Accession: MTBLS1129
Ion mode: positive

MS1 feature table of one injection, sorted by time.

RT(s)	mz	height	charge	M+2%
470	909.545	2.5e3	-	-
470	578.416	3.9e3	-	-
471	100.511	4.5e3	-	-
471	734.568	3.6e3	-	-
471	501.375	2.8e3	-	-
471	307.264	9.0e3	1	-
471	363.178	6.0e3	-	-
471	496.419	3.9e3	-	-
471	218.151	3.0e3	-	-
471	365.179	2.5e3	-	-
471	91.505	1.2e4	-	-
471	603.529	6.2e3	-	-
471	363.185	5.8e3	-	-
472	774.612	3.0e3	-	-
472	91.008	2.9e3	-	-
472	125.082	1.0e4	-	-
472	814.687	4.6e3	-	-
472	457.350	3.4e3	1	-
472	165.990	8.4e3	-	-
472	371.098	5.1e3	1	27
472	355.067	4.2e3	1	-
473	355.072	4.1e3	-	-
473	282.281	3.1e3	-	-
473	98.962	1.5e4	-	-
473	99.513	1.1e4	-	-
473	334.309	6.9e3	1	-
473	140.997	1.3e4	-	-
473	143.959	9.4e3	-	-
473	167.986	3.4e3	-	-
473	362.243	3.1e3	-	-
474	217.107	7.3e3	-	-
475	217.104	7.6e3	-	-
475	361.234	1.4e4	-	-
475	186.981	6.9e3	-	-
475	774.542	2.6e3	-	-
475	406.263	5.3e3	-	-
476	850.559	3.0e3	-	-
476	236.073	4.4e3	-	-
476	258.130	2.9e3	-	-
476	190.111	2.5e3	-	-
